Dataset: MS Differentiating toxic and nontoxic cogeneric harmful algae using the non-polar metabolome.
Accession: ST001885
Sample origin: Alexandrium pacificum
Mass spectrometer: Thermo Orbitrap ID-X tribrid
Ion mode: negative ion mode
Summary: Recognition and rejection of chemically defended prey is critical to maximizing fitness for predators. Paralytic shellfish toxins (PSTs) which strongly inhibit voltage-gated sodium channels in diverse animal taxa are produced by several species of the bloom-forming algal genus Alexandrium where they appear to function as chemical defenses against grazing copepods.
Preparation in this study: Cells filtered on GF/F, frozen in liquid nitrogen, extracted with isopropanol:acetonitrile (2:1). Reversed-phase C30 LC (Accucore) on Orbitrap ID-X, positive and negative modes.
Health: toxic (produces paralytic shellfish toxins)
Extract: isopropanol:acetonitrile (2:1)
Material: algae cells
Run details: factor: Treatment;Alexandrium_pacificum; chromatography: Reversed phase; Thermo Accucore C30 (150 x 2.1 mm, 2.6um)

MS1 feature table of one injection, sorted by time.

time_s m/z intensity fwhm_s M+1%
102 371.280 1.8e5 16 -
102 411.254 1.8e5 7 -
102 398.242 1.3e5 5 -
102 397.238 2.9e5 7 -
102 464.256 2.3e5 5 29
103 365.248 5.0e5 5 29
103 546.345 4.2e5 6 35
103 562.253 3.6e5 7 27
103 425.291 2.3e5 44 -
103 788.975 2.1e5 4 -
103 720.344 1.7e5 8 -
103 525.306 1.4e5 6 -
103 273.017 1.2e5 43 -
103 771.381 1.1e5 7 -
104 397.296 5.5e5 12 25
104 596.336 5.5e5 8 36
104 886.551 5.4e5 4 50
104 674.352 4.5e5 8 50
104 441.323 3.7e5 24 30
104 327.254 3.0e5 8 20
104 483.333 2.3e5 17 35
104 457.318 2.0e5 9 -
104 441.253 1.5e5 8 -
104 465.323 1.3e5 7 -
104 357.207 1.3e5 7 -
104 173.435 1.3e5 11 -
104 736.323 1.1e5 9 -
104 446.245 3.5e5 7 35
104 365.269 2.8e5 7 29
104 439.307 2.5e5 17 41
104 469.318 1.8e5 30 -
104 513.344 1.3e5 37 -
105 573.283 1.4e5 7 -
105 424.315 1.1e5 23 -
105 339.254 5.4e5 11 26
105 299.099 1.7e5 15 -
105 703.439 1.4e5 6 57
106 559.312 3.9e5 6 33
106 577.301 3.2e5 6 34
106 421.220 2.1e5 4 -
106 504.147 1.4e5 3 -
106 485.280 1.2e5 6 -
106 197.808 5.6e5 4 -
106 195.811 4.6e5 4 -
106 353.215 3.6e5 6 -
106 250.145 3.2e5 5 -
106 666.386 2.2e5 9 60
106 291.008 1.5e5 29 -
107 199.805 2.4e5 3 -
107 172.830 1.9e5 12 -
107 707.378 1.3e5 5 -
107 691.349 1.2e5 11 58
107 392.248 5.5e5 7 23
107 385.296 4.2e5 9 28
107 200.859 2.3e5 5 -
107 341.004 1.7e5 48 -
107 483.295 1.1e5 7 -
108 520.350 4.5e5 6 25
108 170.833 3.6e5 12 -
108 168.836 2.3e5 6 -
108 453.323 2.1e5 33 -
109 611.356 1.6e5 3 -
109 525.344 1.1e5 33 -
109 313.239 3.9e5 10 25
109 311.259 2.4e5 7 -
109 379.285 1.7e5 6 36
110 383.259 3.9e5 5 30
110 471.333 1.2e5 4 -
110 506.162 1.8e5 6 -
110 509.349 1.5e5 21 -
110 313.275 1.4e5 7 -
110 371.316 1.2e5 15 -
111 707.470 4.9e5 5 49
111 423.236 3.0e5 6 -
111 259.002 1.5e5 53 -
111 395.244 1.5e5 7 -
111 909.449 1.2e5 7 59
111 438.331 1.1e5 8 -
111 341.269 3.4e5 8 25
111 423.312 3.3e5 27 -
111 608.380 2.9e5 6 39
111 497.349 2.9e5 30 41
111 378.203 2.6e5 2 -
111 449.164 2.1e5 6 -
111 539.360 1.7e5 33 -
111 507.274 1.5e5 7 -
111 449.236 1.5e5 7 -
111 403.195 1.2e5 8 -
111 443.338 1.2e5 20 -
111 419.302 1.1e5 6 -
111 519.027 1.1e5 35 -
111 458.236 1.1e5 3 -
112 257.213 2.8e5 7 -
112 156.981 1.4e5 13 -
112 733.394 1.3e5 8 -
112 485.283 1.2e5 3 -
112 569.369 1.1e5 32 -
112 497.232 1.1e5 7 -
112 712.947 6.7e5 9 21
112 159.975 3.2e5 13 -
112 523.365 2.1e5 19 -
112 1049.533 1.8e5 10 76
112 510.081 1.5e5 3 -
112 298.247 1.5e5 7 -
112 418.263 1.4e5 4 -
112 637.372 1.1e5 5 -
113 527.360 2.2e5 15 33
113 861.434 1.4e5 7 -
113 487.020 1.2e5 53 -
113 609.328 5.6e5 6 38
113 395.153 2.4e5 5 -
113 537.184 2.2e5 4 -
113 919.415 1.2e5 4 83
114 686.182 4.4e5 6 20
114 491.194 3.7e5 5 21
114 303.200 1.2e5 6 -
114 687.176 1.1e5 5 -
115 477.126 5.2e5 5 -
115 823.543 4.2e5 6 47
115 869.548 3.8e5 7 50
115 413.177 1.6e5 4 -
115 264.161 1.5e5 7 -
115 424.156 1.5e5 2 -
115 859.519 1.4e5 6 -
115 638.367 1.3e5 7 -
115 414.127 1.2e5 4 -
115 935.466 1.2e5 7 -
115 923.465 1.2e5 7 -
115 635.435 1.1e5 4 -
115 307.195 3.9e5 7 -
115 427.286 2.9e5 5 25
115 717.408 2.1e5 3 -
115 407.187 1.1e5 6 -
116 397.238 1.9e5 4 -
116 308.998 1.5e5 6 -
116 323.013 1.2e5 59 -
116 711.399 5.0e5 5 35
116 383.223 2.1e5 6 -
116 382.304 1.7e5 11 -
116 455.014 1.2e5 43 -
117 373.111 5.2e5 4 20
117 536.345 3.7e5 5 28
117 483.274 3.1e5 4 -
117 327.254 3.0e5 8 21
117 672.185 2.9e5 6 -
117 897.372 2.3e5 3 -
117 898.375 2.1e5 3 -
117 392.085 1.8e5 2 -
117 412.315 1.7e5 20 -
117 402.114 1.6e5 4 -
117 425.270 1.5e5 5 -
117 297.222 1.2e5 4 -
117 355.019 1.6e5 25 -
117 439.286 1.4e5 6 -
117 391.001 1.3e5 79 -
117 387.026 1.2e5 52 -
118 828.567 3.2e5 4 42
118 1158.552 2.2e5 3 85
118 559.327 2.1e5 9 54
118 354.273 1.7e5 12 -
118 539.321 1.2e5 7 -
118 475.347 3.7e5 2 -
118 229.196 1.6e5 4 -
118 762.553 1.2e5 4 55
118 204.989 1.1e5 73 -
119 411.312 6.7e5 12 -
119 451.343 5.7e5 9 33
119 509.290 5.0e5 6 24
119 588.375 3.8e5 6 31
119 417.211 3.1e5 9 44
120 603.355 2.3e5 7 -
120 699.381 2.0e5 4 41
120 583.385 1.6e5 20 -
120 461.364 1.6e5 4 -
120 609.400 1.2e5 11 -
120 271.228 3.4e5 9 29
120 476.303 2.2e5 4 -
120 648.344 2.0e5 6 36
120 599.416 1.1e5 18 -
121 1513.099 4.3e5 3 68
121 1164.722 3.7e5 4 76
121 429.286 2.9e5 5 -
121 716.393 2.7e5 9 70
121 1091.720 2.0e5 4 64
121 479.339 1.5e5 8 -
121 485.349 1.4e5 20 -
121 421.260 1.3e5 4 -
121 447.064 1.3e5 8 -
121 664.323 1.2e5 6 -
121 369.243 1.1e5 4 -
121 381.231 4.2e5 6 -
121 507.370 3.0e5 12 31
121 541.376 2.4e5 17 -
121 358.994 1.3e5 39 -
121 1013.704 1.2e5 4 -
122 709.384 4.8e5 6 39
122 735.502 2.0e5 3 -
122 627.411 1.1e5 20 -
122 594.386 6.8e5 5 36
122 469.354 4.7e5 15 39
122 437.328 3.2e5 23 32
122 413.270 2.1e5 7 -
122 498.389 2.0e5 7 -
122 510.285 1.4e5 4 -
122 397.260 1.3e5 5 -
123 505.303 6.8e5 4 28
123 333.220 4.3e5 6 18
123 467.338 3.7e5 23 -
123 646.417 2.0e5 4 -
123 425.252 1.9e5 4 -
123 285.244 1.6e5 5 -
123 1665.958 1.4e5 32 -
123 331.205 1.2e5 3 -
123 512.301 1.2e5 3 -
123 618.386 2.5e5 8 -
123 887.481 1.7e5 10 -
123 349.251 1.1e5 6 -
124 413.327 3.8e5 17 -
124 425.258 3.8e5 4 29
124 773.414 1.6e5 8 -
124 428.302 1.3e5 5 -
124 580.339 1.2e5 4 -
124 404.130 1.1e5 2 -
125 383.328 6.3e5 3 28
125 683.200 3.9e5 5 58
125 560.380 3.6e5 5 41
125 789.331 2.9e5 5 50
125 381.247 2.6e5 7 -
125 275.202 2.4e5 5 -
125 665.325 2.2e5 3 -
125 341.306 1.8e5 7 -
125 699.195 1.7e5 8 -
125 625.343 1.2e5 4 -
125 375.127 5.8e5 3 24
125 407.317 4.1e5 5 28
125 661.485 2.3e5 3 -
125 865.463 1.6e5 7 -
125 613.341 1.4e5 3 -
125 418.273 1.4e5 3 -
125 888.484 1.1e5 10 -
126 655.205 5.2e5 4 46
126 481.354 4.7e5 18 30
126 538.316 4.4e5 5 -
126 670.417 4.4e5 6 44
126 469.285 2.7e5 4 -
126 756.490 1.9e5 2 -
126 401.235 1.9e5 4 -
126 401.255 1.9e5 5 -
126 493.070 1.7e5 6 -
126 410.236 1.4e5 2 -
126 676.415 1.1e5 7 -
126 963.497 1.1e5 4 -
126 499.365 3.2e5 10 33
126 790.511 3.0e5 4 33
126 513.311 2.6e5 3 -
126 896.505 2.4e5 4 -
126 761.461 2.2e5 5 62
126 697.396 1.9e5 8 -
126 489.336 1.6e5 3 -
126 497.258 1.3e5 2 -
126 200.859 1.3e5 12 -
126 523.259 1.2e5 6 -
126 419.295 1.1e5 3 -
127 401.164 4.7e5 4 -
127 569.405 3.9e5 8 43
127 489.278 3.4e5 4 -
127 375.236 2.6e5 4 -
127 610.473 2.6e5 2 -
127 987.515 2.6e5 4 -
127 501.287 2.5e5 4 -
127 651.448 1.8e5 14 -
127 772.501 1.6e5 4 -
127 458.162 1.6e5 3 -
127 593.405 1.5e5 18 -
127 713.331 1.3e5 3 -
127 377.237 5.4e5 3 -
127 685.215 5.2e5 4 34
127 391.252 3.2e5 3 -
127 735.409 2.8e5 4 56
127 875.560 2.0e5 4 -
127 585.437 1.5e5 17 -
127 579.390 1.3e5 15 -
127 455.317 1.3e5 3 -
128 465.359 5.3e5 14 38
128 341.269 5.2e5 7 27
128 509.386 5.1e5 29 42
128 710.505 4.5e5 3 -
128 421.275 2.7e5 6 -
128 791.426 2.5e5 3 -
128 567.390 2.4e5 17 -
128 513.381 2.2e5 10 -
128 553.376 2.2e5 5 -
128 493.354 1.9e5 11 -
128 681.458 1.9e5 9 -
128 399.348 1.7e5 9 -
128 457.333 1.7e5 3 -
128 174.828 1.5e5 10 -
128 854.543 7.2e5 4 49
128 539.396 6.3e5 14 31
128 439.286 3.8e5 6 29
128 565.410 3.8e5 5 34
128 662.346 3.3e5 4 -
128 595.421 3.2e5 15 43
128 401.270 3.1e5 4 -
128 859.451 2.7e5 8 58
128 653.463 2.6e5 23 -
128 527.397 2.5e5 17 38
128 536.361 2.4e5 3 -
128 625.432 2.4e5 9 46
128 703.389 2.3e5 3 -
128 639.447 2.3e5 22 -
128 641.463 2.1e5 4 -
128 729.404 2.1e5 3 -
128 521.386 1.7e5 18 -
128 605.442 1.5e5 9 -
128 341.212 1.5e5 4 -
128 697.490 1.4e5 15 -
128 795.527 1.2e5 3 -
128 588.375 1.1e5 4 -
129 833.437 6.8e5 4 53
129 475.268 6.3e5 4 31
129 423.291 5.4e5 6 25
129 495.370 4.6e5 10 32
129 501.267 4.4e5 4 34
129 553.412 4.2e5 15 -
129 1005.507 4.0e5 5 50
129 421.332 3.8e5 4 32
129 787.477 3.8e5 3 -
129 555.390 3.5e5 17 28
129 583.421 3.4e5 15 37
129 399.312 3.3e5 7 -
129 485.385 3.3e5 7 33
129 639.388 3.3e5 3 -
129 413.364 3.2e5 6 -
129 511.365 3.2e5 6 46
129 609.437 3.0e5 9 35
129 156.981 3.0e5 7 -
129 723.417 3.0e5 3 -
129 581.405 2.9e5 14 47
129 753.410 2.7e5 3 48
129 868.459 2.7e5 2 68
129 471.370 2.5e5 9 -
129 611.416 2.3e5 16 -
129 537.381 2.3e5 16 -
129 558.192 2.2e5 4 -
129 705.404 2.2e5 6 -
129 524.405 2.2e5 4 -
129 667.442 2.1e5 7 -
129 597.400 2.0e5 20 -
129 891.515 2.0e5 8 -
129 613.432 1.7e5 23 -
129 713.390 1.6e5 7 -
129 519.301 1.6e5 2 -
129 621.437 1.5e5 17 -
129 491.375 1.5e5 7 -
129 563.395 1.5e5 6 -
129 325.184 1.4e5 4 -
129 719.257 1.4e5 3 -
129 607.421 1.4e5 9 -
129 510.268 1.4e5 5 -
129 877.461 1.4e5 12 -
129 557.405 1.3e5 10 -
129 414.331 1.2e5 13 -
129 323.259 1.2e5 4 -
130 525.381 6.0e5 14 37
130 755.420 4.4e5 4 -
130 854.491 4.2e5 3 49
130 353.306 3.8e5 4 32
130 788.496 2.7e5 4 47
130 551.397 2.4e5 17 51
130 863.447 2.3e5 4 -
130 173.436 2.2e5 4 -
130 635.452 2.0e5 4 -
130 966.541 1.9e5 9 -
130 833.461 1.9e5 5 -
130 880.482 1.7e5 7 -
130 669.458 1.6e5 5 -
130 474.272 1.6e5 4 -
130 637.432 1.5e5 15 -
130 623.416 1.4e5 17 -
130 748.867 1.2e5 5 -
130 599.304 1.1e5 2 -
130 500.271 1.1e5 3 -
130 463.344 1.1e5 4 -
130 851.469 3.5e5 6 72
130 795.274 3.4e5 3 -
130 579.426 3.0e5 7 42
130 355.321 2.9e5 3 -
130 395.263 2.3e5 5 -
130 753.404 2.3e5 6 58
130 759.445 2.2e5 7 59
130 564.344 2.1e5 4 -
130 174.829 2.0e5 7 -
130 699.412 1.8e5 17 -
130 172.832 1.7e5 9 -
130 451.380 1.7e5 5 -
130 988.963 1.4e5 3 -
130 765.410 1.3e5 4 -
130 497.295 1.1e5 4 -
130 640.451 1.1e5 9 -
